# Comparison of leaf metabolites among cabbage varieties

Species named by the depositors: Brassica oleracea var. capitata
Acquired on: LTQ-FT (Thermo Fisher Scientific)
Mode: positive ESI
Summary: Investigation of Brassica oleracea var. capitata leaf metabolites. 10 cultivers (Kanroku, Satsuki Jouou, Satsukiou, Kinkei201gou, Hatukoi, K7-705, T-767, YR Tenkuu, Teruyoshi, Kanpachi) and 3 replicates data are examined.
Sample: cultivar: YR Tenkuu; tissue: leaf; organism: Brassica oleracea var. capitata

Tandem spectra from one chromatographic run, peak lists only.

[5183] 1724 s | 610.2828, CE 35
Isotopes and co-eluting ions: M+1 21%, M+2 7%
m/z & abundance \\
174.1474 & 29 \\
195.2067 & 139 \\
224.2489 & 22 \\
236.2486 & 81 \\
348.2214 & 23 \\
365.2533 & 116 \\
366.2720 & 41 \\
368.2208 & 98 \\
369.2337 & 29 \\
380.1675 & 25 \\
397.2383 & 957 \\
398.2568 & 269 \\
413.2874 & 25 \\
434.1660 & 29 \\
436.1861 & 145 \\
437.1382 & 27 \\
448.1746 & 999 \\
449.2383 & 269 \\
577.2598 & 203 \\
578.3911 & 80 \\
591.2715 & 26 \\
592.2479 & 36 \\

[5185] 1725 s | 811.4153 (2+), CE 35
m/z & abundance \\
308.2365 & 22 \\
439.0044 & 27 \\
665.8290 & 42 \\
666.6797 & 91 \\
679.8791 & 215 \\
680.4889 & 319 \\
681.4446 & 22 \\
722.6230 & 131 \\
723.4554 & 24 \\
727.8828 & 41 \\
728.6987 & 20 \\
736.6156 & 999 \\
737.5264 & 242 \\
787.7994 & 98 \\
788.5496 & 121 \\
793.1723 & 66 \\
794.0168 & 53 \\
801.9927 & 41 \\
994.4522 & 33 \\
1065.5349 & 68 \\
1066.5227 & 46 \\
1164.5752 & 136 \\
1165.5565 & 119 \\
1166.6458 & 36 \\
1221.5923 & 62 \\
1222.5757 & 51 \\

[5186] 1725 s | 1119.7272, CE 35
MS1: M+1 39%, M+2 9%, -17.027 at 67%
m/z & abundance \\
521.4253 & 211 \\
810.4409 & 300 \\
816.8718 & 177 \\
886.5358 & 121 \\
935.9034 & 241 \\
1048.3879 & 999 \\
1060.6357 & 190 \\
1091.5751 & 165 \\
1101.9392 & 78 \\

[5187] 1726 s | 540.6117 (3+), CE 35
m/z & abundance \\
195.3387 & 293 \\
213.6014 & 460 \\
268.2250 & 777 \\
286.2021 & 155 \\
297.1600 & 315 \\
311.3987 & 372 \\
327.3898 & 221 \\
332.0493 & 799 \\
334.1915 & 263 \\
377.4606 & 348 \\
422.3757 & 646 \\
428.4099 & 369 \\
443.0309 & 200 \\
451.2468 & 187 \\
462.1544 & 168 \\
472.1501 & 743 \\
474.4230 & 621 \\
484.4456 & 299 \\
487.3005 & 669 \\
497.5192 & 621 \\
512.3333 & 352 \\
523.0338 & 475 \\
524.2909 & 673 \\
526.9788 & 648 \\
559.5270 & 200 \\
578.3876 & 460 \\
736.4510 & 999 \\
1118.6062 & 935 \\

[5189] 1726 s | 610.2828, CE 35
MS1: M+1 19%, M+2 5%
m/z & abundance \\
174.1998 & 25 \\
195.1116 & 127 \\
236.1814 & 79 \\
365.3041 & 107 \\
366.2481 & 39 \\
368.2207 & 100 \\
369.1459 & 22 \\
397.2667 & 999 \\
398.2649 & 218 \\
434.2748 & 30 \\
436.2017 & 134 \\
437.1876 & 32 \\
448.1877 & 957 \\
449.2074 & 218 \\
577.2606 & 217 \\
578.2803 & 74 \\
591.2299 & 23 \\
592.1940 & 29 \\

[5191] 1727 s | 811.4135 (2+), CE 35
m/z & abundance \\
308.2137 & 26 \\
439.1330 & 24 \\
555.4133 & 22 \\
666.0488 & 116 \\
666.8986 & 24 \\
680.1130 & 497 \\
681.0534 & 116 \\
722.7275 & 121 \\
723.5062 & 44 \\
728.0995 & 51 \\
736.6475 & 999 \\
737.4354 & 225 \\
788.1896 & 181 \\
789.0024 & 50 \\
793.6362 & 80 \\
801.7823 & 46 \\
994.5217 & 44 \\
995.5845 & 24 \\
1065.5908 & 57 \\
1066.4785 & 42 \\
1164.5094 & 125 \\
1165.5525 & 132 \\
1166.5941 & 50 \\
1221.5767 & 41 \\
1222.5537 & 70 \\

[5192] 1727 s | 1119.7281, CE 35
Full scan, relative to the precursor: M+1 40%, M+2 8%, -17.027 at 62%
m/z & abundance \\
320.2467 & 102 \\
599.8308 & 299 \\
644.2635 & 646 \\
777.6168 & 395 \\
784.7902 & 999 \\
830.4650 & 783 \\
877.1689 & 387 \\
1048.1863 & 459 \\
1056.8181 & 314 \\
1061.4551 & 420 \\
1073.8123 & 171 \\
1101.1461 & 612 \\

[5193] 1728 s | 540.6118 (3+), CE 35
m/z & abundance \\
186.1872 & 202 \\
212.4399 & 514 \\
216.0205 & 400 \\
267.2463 & 133 \\
309.1200 & 579 \\
317.2015 & 999 \\
324.4446 & 194 \\
348.3710 & 216 \\
378.0365 & 383 \\
378.8460 & 344 \\
415.4263 & 301 \\
419.2665 & 878 \\
420.4675 & 461 \\
428.0330 & 266 \\
471.7781 & 495 \\
473.1232 & 372 \\
474.6038 & 763 \\
494.0472 & 282 \\
498.3182 & 272 \\
504.2659 & 628 \\
512.9023 & 673 \\
522.1782 & 542 \\
523.4274 & 738 \\
525.0007 & 334 \\
579.4900 & 367 \\
679.7846 & 133 \\
736.2301 & 350 \\
1065.4309 & 152 \\

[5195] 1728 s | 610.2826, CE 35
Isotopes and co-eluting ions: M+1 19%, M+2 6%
m/z & abundance \\
195.1428 & 136 \\
196.1544 & 20 \\
224.0691 & 25 \\
236.0874 & 61 \\
365.2007 & 110 \\
366.2714 & 62 \\
368.1943 & 101 \\
369.2192 & 39 \\
397.2532 & 999 \\
398.3468 & 335 \\
434.2034 & 30 \\
436.1362 & 139 \\
437.2093 & 36 \\
448.2246 & 925 \\
449.3134 & 326 \\
577.2823 & 234 \\
578.3015 & 95 \\
591.2341 & 28 \\
592.1809 & 37 \\

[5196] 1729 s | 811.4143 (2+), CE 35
m/z & abundance \\
308.2241 & 28 \\
665.8018 & 62 \\
666.4737 & 59 \\
680.0725 & 460 \\
680.9906 & 99 \\
722.7541 & 128 \\
723.6199 & 45 \\
727.7401 & 22 \\
728.4152 & 24 \\
736.6304 & 999 \\
737.4800 & 233 \\
787.8098 & 87 \\
788.4778 & 139 \\
793.6572 & 84 \\
801.8533 & 51 \\
994.4194 & 25 \\
995.4731 & 35 \\
1065.5054 & 61 \\
1066.5239 & 61 \\
1164.5387 & 147 \\
1165.5698 & 119 \\
1166.6099 & 22 \\
1221.5186 & 59 \\
1222.5776 & 55 \\

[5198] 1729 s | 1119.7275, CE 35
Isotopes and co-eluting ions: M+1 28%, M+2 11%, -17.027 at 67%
m/z & abundance \\
434.4817 & 332 \\
521.1437 & 111 \\
573.4623 & 308 \\
617.6940 & 332 \\
681.2703 & 190 \\
885.3519 & 360 \\
937.6171 & 281 \\
938.5844 & 352 \\
1027.9954 & 999 \\
1073.5729 & 323 \\
1086.8885 & 223 \\
1091.5779 & 457 \\
1101.9175 & 977 \\

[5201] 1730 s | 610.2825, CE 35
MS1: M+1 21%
m/z & abundance \\
195.0788 & 140 \\
224.2134 & 26 \\
236.1424 & 69 \\
365.2214 & 123 \\
366.3028 & 47 \\
368.1581 & 93 \\
369.3151 & 25 \\
397.2615 & 999 \\
398.3157 & 253 \\
434.1658 & 29 \\
436.1182 & 143 \\
437.2642 & 28 \\
448.2308 & 980 \\
449.2387 & 211 \\
577.2836 & 239 \\
578.3594 & 68 \\
592.2802 & 32 \\

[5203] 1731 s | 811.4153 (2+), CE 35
m/z & abundance \\
308.2672 & 34 \\
538.2484 & 25 \\
666.1396 & 149 \\
666.8583 & 34 \\
679.8771 & 242 \\
680.4984 & 497 \\
681.4128 & 30 \\
722.6216 & 131 \\
723.4846 & 39 \\
728.0302 & 72 \\
736.3421 & 476 \\
737.0206 & 999 \\
737.9468 & 49 \\
788.1845 & 229 \\
789.0338 & 62 \\
793.0662 & 54 \\
793.9385 & 68 \\
801.6911 & 52 \\
994.3948 & 45 \\
995.4068 & 28 \\
1065.5010 & 65 \\
1066.4915 & 73 \\
1164.5253 & 163 \\
1165.5413 & 175 \\
1166.5811 & 49 \\
1221.6034 & 50 \\
1222.5605 & 82 \\
1223.6042 & 29 \\

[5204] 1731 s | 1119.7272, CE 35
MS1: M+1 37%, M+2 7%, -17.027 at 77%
m/z & abundance \\
670.3416 & 159 \\
795.5423 & 161 \\
818.7134 & 999 \\
957.0450 & 496 \\
962.7944 & 332 \\
1091.7949 & 211 \\

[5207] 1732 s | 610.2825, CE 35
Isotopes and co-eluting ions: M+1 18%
m/z & abundance \\
174.1565 & 23 \\
192.2312 & 20 \\
195.1507 & 145 \\
224.1737 & 22 \\
236.1682 & 77 \\
365.2651 & 106 \\
366.3188 & 39 \\
368.2719 & 107 \\
397.2534 & 999 \\
398.2682 & 226 \\
434.2000 & 27 \\
436.1625 & 140 \\
437.1972 & 31 \\
448.2097 & 999 \\
449.2429 & 229 \\
577.2839 & 247 \\
578.3934 & 82 \\
592.3024 & 39 \\

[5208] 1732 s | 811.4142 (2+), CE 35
m/z & abundance \\
308.2560 & 28 \\
666.1379 & 128 \\
666.8465 & 21 \\
679.8372 & 215 \\
680.5760 & 483 \\
722.7452 & 151 \\
723.5505 & 30 \\
727.6831 & 43 \\
728.4406 & 41 \\
736.0526 & 23 \\
736.6678 & 999 \\
737.5158 & 257 \\
788.2762 & 233 \\
788.9670 & 49 \\
793.1841 & 52 \\
793.9296 & 50 \\
801.7989 & 37 \\
994.4345 & 29 \\
1065.4353 & 56 \\
1066.4961 & 48 \\
1164.5659 & 107 \\
1165.5242 & 158 \\
1166.6110 & 54 \\
1221.6057 & 55 \\
1222.6497 & 40 \\
1223.6995 & 22 \\

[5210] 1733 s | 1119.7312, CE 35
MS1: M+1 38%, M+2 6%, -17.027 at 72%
m/z & abundance \\
576.8861 & 171 \\
645.3195 & 884 \\
668.7101 & 384 \\
828.7002 & 489 \\
948.5441 & 160 \\
957.3710 & 203 \\
1059.3202 & 631 \\
1099.9746 & 999 \\

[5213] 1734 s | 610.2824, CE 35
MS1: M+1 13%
m/z & abundance \\
174.0490 & 24 \\
195.0731 & 151 \\
236.1469 & 86 \\
365.2175 & 135 \\
366.2944 & 62 \\
368.2635 & 86 \\
369.3500 & 35 \\
397.2515 & 999 \\
398.2791 & 320 \\
434.1448 & 26 \\
435.4608 & 21 \\
436.1463 & 124 \\
437.2571 & 33 \\
448.2747 & 987 \\
449.2563 & 290 \\
577.2756 & 227 \\
578.2776 & 126 \\
592.2905 & 44 \\

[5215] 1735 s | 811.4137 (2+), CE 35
m/z & abundance \\
308.2574 & 21 \\
665.8425 & 27 \\
666.4566 & 86 \\
680.1871 & 445 \\
681.0117 & 142 \\
722.8049 & 135 \\
723.4675 & 37 \\
727.9930 & 48 \\
736.7029 & 999 \\
737.4065 & 248 \\
738.0076 & 47 \\
787.7962 & 29 \\
788.4592 & 175 \\
793.0951 & 33 \\
793.8466 & 51 \\
794.5473 & 34 \\
994.4694 & 33 \\
995.4984 & 34 \\
1065.5831 & 66 \\
1066.5297 & 56 \\
1164.5817 & 113 \\
1165.6316 & 147 \\
1166.6838 & 39 \\
1221.6537 & 58 \\
1222.5906 & 67 \\

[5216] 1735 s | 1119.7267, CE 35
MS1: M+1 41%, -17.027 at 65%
m/z & abundance \\
649.3213 & 999 \\
654.4585 & 615 \\
966.7534 & 456 \\
971.5775 & 245 \\

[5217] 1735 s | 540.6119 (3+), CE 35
m/z & abundance \\
171.2563 & 144 \\
228.3143 & 280 \\
234.2825 & 826 \\
258.2644 & 206 \\
259.2698 & 854 \\
310.1757 & 198 \\
327.4526 & 326 \\
357.2116 & 455 \\
369.3119 & 137 \\
375.3323 & 314 \\
392.9776 & 345 \\
422.4917 & 305 \\
423.9743 & 131 \\
428.0485 & 375 \\
432.3741 & 306 \\
442.3412 & 114 \\
443.3479 & 432 \\
449.3868 & 371 \\
481.3670 & 295 \\
482.9100 & 999 \\
496.0668 & 502 \\
497.2920 & 106 \\
512.6945 & 317 \\
522.3064 & 517 \\
523.3201 & 434 \\
697.1419 & 128 \\
780.4630 & 317 \\

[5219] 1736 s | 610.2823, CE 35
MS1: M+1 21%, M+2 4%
m/z & abundance \\
174.2188 & 29 \\
195.1216 & 172 \\
224.1858 & 29 \\
236.2495 & 79 \\
365.2379 & 135 \\
366.2281 & 49 \\
368.3168 & 112 \\
369.3542 & 36 \\
397.2447 & 990 \\
398.2836 & 344 \\
413.3267 & 25 \\
434.1766 & 39 \\
436.1553 & 159 \\
437.3402 & 37 \\
448.2413 & 999 \\
449.2317 & 328 \\
577.2919 & 235 \\
578.3827 & 111 \\
592.2196 & 41 \\

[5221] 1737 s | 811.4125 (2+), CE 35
m/z & abundance \\
308.2381 & 42 \\
439.2122 & 20 \\
666.1621 & 140 \\
666.9529 & 42 \\
680.1647 & 535 \\
681.0464 & 140 \\
722.6779 & 128 \\
723.4964 & 48 \\
728.0963 & 69 \\
736.3177 & 358 \\
736.9603 & 999 \\
737.9769 & 56 \\
780.5234 & 21 \\
788.3871 & 263 \\
793.5914 & 105 \\
794.4426 & 26 \\
801.9354 & 55 \\
994.4136 & 38 \\
995.3682 & 31 \\
1065.4937 & 65 \\
1066.4729 & 71 \\
1067.4370 & 32 \\
1164.5420 & 140 \\
1165.5994 & 154 \\
1166.5337 & 57 \\
1221.5658 & 51 \\
1222.5350 & 76 \\
1223.5895 & 26 \\

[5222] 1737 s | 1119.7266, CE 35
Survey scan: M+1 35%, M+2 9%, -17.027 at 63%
m/z & abundance \\
535.4946 & 220 \\
804.0715 & 160 \\
878.7970 & 149 \\
957.1880 & 79 \\
973.4874 & 676 \\
1061.7316 & 304 \\
1091.8055 & 999 \\
1101.5315 & 75 \\

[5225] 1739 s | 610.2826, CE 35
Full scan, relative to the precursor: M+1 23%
m/z & abundance \\
174.1754 & 21 \\
195.1420 & 145 \\
196.1626 & 29 \\
224.1460 & 33 \\
236.1418 & 83 \\
365.2479 & 121 \\
366.2915 & 51 \\
368.1649 & 139 \\
369.2183 & 43 \\
397.2265 & 962 \\
398.2433 & 387 \\
413.2853 & 22 \\
434.3303 & 26 \\
436.1846 & 133 \\
437.2546 & 62 \\
448.1935 & 999 \\
449.2247 & 353 \\
577.3065 & 202 \\
578.3463 & 123 \\
592.3387 & 34 \\

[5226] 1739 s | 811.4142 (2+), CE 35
m/z & abundance \\
308.2694 & 26 \\
665.7949 & 55 \\
666.4263 & 115 \\
679.9243 & 284 \\
680.5767 & 322 \\
681.5706 & 31 \\
722.7518 & 145 \\
723.5444 & 30 \\
727.9344 & 61 \\
736.6763 & 999 \\
737.5271 & 175 \\
787.8341 & 65 \\
788.5638 & 128 \\
793.1358 & 67 \\
794.0714 & 54 \\
801.7352 & 33 \\
994.4361 & 30 \\
1065.4491 & 51 \\
1066.4983 & 87 \\
1164.4780 & 110 \\
1165.5944 & 128 \\
1166.6010 & 51 \\
1221.6049 & 39 \\
1222.6147 & 51 \\
1223.6940 & 23 \\

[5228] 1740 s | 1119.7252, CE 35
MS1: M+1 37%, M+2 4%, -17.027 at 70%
m/z & abundance \\
477.3840 & 955 \\
706.2084 & 222 \\
781.4596 & 999 \\
833.5303 & 643 \\
844.2137 & 630 \\
1016.5889 & 704 \\
1021.4905 & 117 \\

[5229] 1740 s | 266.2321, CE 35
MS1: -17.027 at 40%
m/z & abundance \\
166.1235 & 107 \\
167.1638 & 47 \\
174.1547 & 110 \\
202.0400 & 558 \\
225.0658 & 36 \\
230.1609 & 24 \\
237.9872 & 999 \\
239.0177 & 21 \\
248.9710 & 937 \\
250.0890 & 162 \\
251.0448 & 140 \\

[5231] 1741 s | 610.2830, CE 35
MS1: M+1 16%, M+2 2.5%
m/z & abundance \\
174.1591 & 28 \\
195.1174 & 160 \\
224.1950 & 23 \\
236.1550 & 76 \\
365.2255 & 114 \\
366.2070 & 39 \\
368.1960 & 99 \\
369.3363 & 24 \\
397.2293 & 905 \\
398.2328 & 272 \\
413.2328 & 21 \\
434.1499 & 28 \\
436.1064 & 134 \\
437.1272 & 29 \\
448.1686 & 999 \\
449.2524 & 222 \\
577.2589 & 206 \\
578.2354 & 83 \\
592.2589 & 32 \\

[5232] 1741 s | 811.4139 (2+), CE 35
m/z & abundance \\
308.2709 & 41 \\
538.2889 & 35 \\
555.2653 & 27 \\
666.1223 & 195 \\
680.1163 & 849 \\
680.9014 & 131 \\
681.6033 & 32 \\
722.7747 & 218 \\
727.7068 & 49 \\
728.3917 & 38 \\
736.3055 & 701 \\
736.9929 & 999 \\
737.9821 & 37 \\
788.1653 & 292 \\
789.0040 & 95 \\
793.1271 & 111 \\
793.9601 & 78 \\
801.7992 & 74 \\
994.4649 & 46 \\
995.4023 & 39 \\
1065.4653 & 100 \\
1066.4839 & 73 \\
1164.5044 & 227 \\
1165.5820 & 170 \\
1166.6610 & 51 \\
1221.5791 & 82 \\
1222.5182 & 76 \\
1223.5371 & 27 \\

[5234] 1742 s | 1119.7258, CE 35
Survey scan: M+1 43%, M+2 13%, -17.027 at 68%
m/z & abundance \\
650.4517 & 120 \\
701.2640 & 206 \\
777.4216 & 174 \\
814.9471 & 262 \\
895.4520 & 288 \\
1055.8215 & 96 \\
1089.7083 & 999 \\
1091.4261 & 305 \\
1101.1462 & 147 \\

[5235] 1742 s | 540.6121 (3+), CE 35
m/z & abundance \\
171.1293 & 138 \\
239.1009 & 72 \\
276.1473 & 85 \\
327.1137 & 189 \\
328.8874 & 85 \\
354.4398 & 40 \\
378.0717 & 999 \\
379.3314 & 68 \\
386.9431 & 187 \\
456.3550 & 225 \\
472.0896 & 163 \\
476.3790 & 58 \\
495.8404 & 144 \\
497.2523 & 71 \\
509.4208 & 338 \\
522.0783 & 307 \\

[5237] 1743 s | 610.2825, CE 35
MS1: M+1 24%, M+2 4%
m/z & abundance \\
174.1519 & 22 \\
195.2057 & 171 \\
224.2251 & 29 \\
236.2172 & 73 \\
336.1348 & 24 \\
348.1198 & 22 \\
365.2042 & 137 \\
366.2704 & 48 \\
368.1402 & 101 \\
369.1807 & 29 \\
397.2385 & 999 \\
398.2373 & 311 \\
404.2481 & 25 \\
434.2624 & 28 \\
436.1414 & 154 \\
437.2282 & 37 \\
448.1836 & 996 \\
449.2256 & 270 \\
577.2831 & 215 \\
578.3972 & 111 \\
592.3129 & 40 \\

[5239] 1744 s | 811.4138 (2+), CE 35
m/z & abundance \\
308.2719 & 22 \\
439.1020 & 25 \\
666.1078 & 130 \\
666.9613 & 40 \\
679.7977 & 220 \\
680.5022 & 354 \\
722.3944 & 94 \\
723.1458 & 74 \\
727.7028 & 36 \\
728.4681 & 38 \\
736.6398 & 999 \\
737.4678 & 209 \\
788.2133 & 224 \\
789.0959 & 28 \\
793.2052 & 66 \\
794.0350 & 40 \\
801.9836 & 52 \\
994.4253 & 35 \\
995.4437 & 22 \\
1065.4778 & 66 \\
1066.5173 & 54 \\
1164.5333 & 138 \\
1165.6090 & 133 \\
1166.6558 & 30 \\
1221.6013 & 66 \\
1222.6345 & 56 \\
1223.6321 & 20 \\

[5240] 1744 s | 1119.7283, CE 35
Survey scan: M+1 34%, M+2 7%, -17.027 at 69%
m/z & abundance \\
485.4898 & 999 \\
487.3877 & 331 \\
620.9832 & 142 \\
623.3141 & 638 \\
833.5787 & 225 \\
877.5663 & 152 \\
895.3944 & 117 \\
896.3552 & 695 \\
1007.6307 & 670 \\

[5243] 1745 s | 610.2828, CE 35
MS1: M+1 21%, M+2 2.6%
m/z & abundance \\
174.2042 & 33 \\
195.1604 & 158 \\
224.2309 & 30 \\
236.1795 & 73 \\
336.2766 & 23 \\
365.2814 & 128 \\
366.2765 & 54 \\
368.1544 & 100 \\
369.2640 & 32 \\
397.2486 & 955 \\
398.2424 & 342 \\
434.3143 & 34 \\
436.0936 & 136 \\
437.1827 & 42 \\
448.1816 & 999 \\
449.2212 & 318 \\
577.2723 & 216 \\
578.3698 & 120 \\
591.2997 & 21 \\
592.2515 & 34 \\

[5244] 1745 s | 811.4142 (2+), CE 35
m/z & abundance \\
308.1689 & 28 \\
439.2001 & 23 \\
456.2742 & 24 \\
666.0971 & 122 \\
667.0094 & 36 \\
679.9822 & 236 \\
680.5922 & 330 \\
722.6873 & 113 \\
723.5054 & 44 \\
727.7552 & 65 \\
736.6883 & 999 \\
737.5683 & 248 \\
788.4114 & 182 \\
789.2716 & 36 \\
793.6644 & 129 \\
794.5272 & 23 \\
801.7663 & 41 \\
994.5900 & 37 \\
995.4870 & 33 \\
1065.4951 & 36 \\
1066.5273 & 47 \\
1164.4780 & 109 \\
1165.5116 & 171 \\
1166.6299 & 65 \\
1221.5944 & 48 \\
1222.5615 & 78 \\
1223.6514 & 25 \\

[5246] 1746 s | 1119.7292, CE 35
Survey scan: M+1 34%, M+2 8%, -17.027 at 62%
m/z & abundance \\
620.3624 & 508 \\
935.3696 & 999 \\
1021.6080 & 326 \\

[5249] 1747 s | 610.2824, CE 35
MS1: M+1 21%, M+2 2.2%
m/z & abundance \\
174.0754 & 29 \\
195.1969 & 132 \\
224.2513 & 22 \\
236.2458 & 74 \\
365.1821 & 152 \\
366.2298 & 50 \\
368.1761 & 110 \\
369.2584 & 28 \\
397.2507 & 965 \\
398.2545 & 261 \\
436.1339 & 126 \\
437.2198 & 23 \\
448.2461 & 999 \\
449.3258 & 275 \\
577.2756 & 218 \\
578.3667 & 101 \\
592.3191 & 36 \\

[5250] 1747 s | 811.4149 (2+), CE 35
m/z & abundance \\
308.2637 & 24 \\
665.8094 & 52 \\
666.5290 & 94 \\
680.1166 & 434 \\
680.9789 & 91 \\
722.6733 & 94 \\
723.4514 & 29 \\
727.5778 & 28 \\
736.6319 & 999 \\
737.5324 & 144 \\
788.1871 & 171 \\
789.0411 & 41 \\
793.1425 & 54 \\
793.9340 & 45 \\
801.6750 & 42 \\
994.4835 & 23 \\
995.4410 & 20 \\
1065.5271 & 56 \\
1066.4817 & 44 \\
1164.5350 & 138 \\
1165.5814 & 119 \\
1166.6079 & 26 \\
1221.5696 & 55 \\
1222.5789 & 49 \\
1223.5897 & 27 \\

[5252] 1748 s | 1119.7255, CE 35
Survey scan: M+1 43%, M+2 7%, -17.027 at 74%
m/z & abundance \\
609.3191 & 458 \\
749.0420 & 669 \\
827.3781 & 581 \\
1000.9185 & 105 \\
1098.3733 & 999 \\

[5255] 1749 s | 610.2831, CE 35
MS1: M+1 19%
m/z & abundance \\
192.0762 & 23 \\
195.0941 & 168 \\
196.1921 & 22 \\
224.2323 & 23 \\
236.2587 & 100 \\
348.2996 & 23 \\
365.2341 & 105 \\
366.2908 & 45 \\
368.2551 & 100 \\
369.2218 & 24 \\
397.2933 & 945 \\
398.2921 & 310 \\
404.2004 & 20 \\
413.3431 & 23 \\
434.2130 & 30 \\
436.2243 & 134 \\
437.2509 & 26 \\
448.2151 & 999 \\
449.2277 & 318 \\
577.2707 & 208 \\
578.2897 & 109 \\
592.1824 & 39 \\

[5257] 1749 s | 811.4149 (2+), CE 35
m/z & abundance \\
308.2142 & 31 \\
666.2226 & 221 \\
667.0256 & 27 \\
679.8365 & 249 \\
680.4703 & 483 \\
681.4275 & 51 \\
722.8004 & 169 \\
723.5823 & 35 \\
727.8313 & 87 \\
736.4645 & 745 \\
737.1085 & 999 \\
779.7575 & 28 \\
788.2095 & 225 \\
789.1316 & 76 \\
793.3218 & 121 \\
794.2568 & 53 \\
801.7953 & 58 \\
802.4860 & 29 \\
994.4188 & 46 \\
995.4199 & 47 \\
1065.4509 & 79 \\
1066.5023 & 50 \\
1164.5376 & 155 \\
1165.5696 & 210 \\
1166.5759 & 61 \\
1221.5309 & 76 \\
1222.5261 & 69 \\
1223.5259 & 39 \\

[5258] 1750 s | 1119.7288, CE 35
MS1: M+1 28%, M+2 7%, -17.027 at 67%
m/z & abundance \\
351.1082 & 370 \\
462.7456 & 432 \\
722.6455 & 128 \\
735.4023 & 421 \\
768.7664 & 552 \\
815.0221 & 999 \\
909.4399 & 202 \\
1019.4099 & 445 \\
1057.7478 & 140 \\
1071.6920 & 612 \\
1090.5022 & 530 \\

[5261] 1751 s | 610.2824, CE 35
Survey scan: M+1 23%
m/z & abundance \\
195.0898 & 145 \\
196.0999 & 21 \\
236.1326 & 80 \\
353.1793 & 22 \\
365.2505 & 120 \\
366.2360 & 51 \\
368.1324 & 122 \\
369.1426 & 44 \\
397.2111 & 963 \\
398.2486 & 368 \\
434.4110 & 24 \\
435.5306 & 22 \\
436.2477 & 138 \\
437.2373 & 48 \\
448.1959 & 999 \\
449.2157 & 370 \\
577.2750 & 216 \\
578.3298 & 130 \\
591.2735 & 32 \\
592.2170 & 32 \\

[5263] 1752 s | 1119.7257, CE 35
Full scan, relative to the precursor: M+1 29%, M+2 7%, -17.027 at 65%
m/z & abundance \\
568.2693 & 990 \\
666.2293 & 291 \\
682.0989 & 361 \\
777.3552 & 670 \\
891.9310 & 137 \\
948.2220 & 139 \\
981.2207 & 369 \\
1028.8838 & 952 \\
1087.1970 & 999 \\
1091.9098 & 440 \\
1094.4817 & 720 \\

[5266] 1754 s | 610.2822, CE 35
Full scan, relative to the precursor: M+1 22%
m/z & abundance \\
174.2108 & 37 \\
195.2024 & 171 \\
224.2359 & 26 \\
236.2694 & 71 \\
365.2701 & 123 \\
366.2966 & 42 \\
368.1152 & 105 \\
369.2402 & 22 \\
397.2327 & 999 \\
398.2208 & 248 \\
434.2094 & 24 \\
436.2073 & 132 \\
437.2747 & 34 \\
448.2169 & 971 \\
449.1956 & 258 \\
577.3240 & 231 \\
578.3466 & 85 \\
591.1981 & 20 \\
592.2863 & 36 \\

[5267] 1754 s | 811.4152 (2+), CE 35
m/z & abundance \\
308.2292 & 22 \\
456.2712 & 20 \\
666.1311 & 113 \\
667.0967 & 34 \\
680.1099 & 495 \\
680.9402 & 90 \\
722.7022 & 110 \\
723.3976 & 37 \\
727.9590 & 68 \\
736.6300 & 999 \\
737.4545 & 201 \\
788.2437 & 208 \\
788.9930 & 37 \\
793.2099 & 63 \\
794.0580 & 57 \\
801.9893 & 40 \\
994.4060 & 40 \\
995.4479 & 20 \\
1065.4873 & 62 \\
1066.5110 & 57 \\
1164.5460 & 128 \\
1165.5056 & 114 \\
1166.5813 & 30 \\
1221.5808 & 51 \\
1222.5872 & 57 \\

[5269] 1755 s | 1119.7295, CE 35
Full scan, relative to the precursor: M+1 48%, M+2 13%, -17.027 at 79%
m/z & abundance \\
513.2812 & 270 \\
541.3936 & 453 \\
708.4431 & 323 \\
722.4580 & 425 \\
728.4323 & 412 \\
823.2992 & 764 \\
957.6208 & 533 \\
1060.2183 & 519 \\
1061.6332 & 675 \\
1075.8883 & 999 \\
1091.0736 & 837 \\

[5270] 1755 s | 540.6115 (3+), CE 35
m/z & abundance \\
226.9736 & 86 \\
331.0541 & 49 \\
339.1362 & 32 \\
344.9662 & 139 \\
346.8480 & 38 \\
370.9637 & 101 \\
377.2097 & 60 \\
403.3655 & 122 \\
411.9594 & 55 \\
442.3998 & 35 \\
462.4412 & 154 \\
496.7404 & 416 \\
522.8747 & 69 \\
666.2422 & 278 \\
736.4367 & 999 \\

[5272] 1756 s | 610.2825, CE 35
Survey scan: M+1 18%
m/z & abundance \\
174.0377 & 40 \\
192.1918 & 21 \\
195.0797 & 129 \\
224.1046 & 24 \\
236.1891 & 59 \\
348.1701 & 26 \\
365.2416 & 97 \\
366.2353 & 58 \\
368.2216 & 96 \\
369.1768 & 44 \\
397.2327 & 884 \\
398.2268 & 400 \\
404.2675 & 21 \\
434.2192 & 31 \\
436.2359 & 103 \\
437.3256 & 56 \\
448.2071 & 999 \\
449.2767 & 378 \\
577.2924 & 198 \\
578.3382 & 125 \\
592.2743 & 37 \\
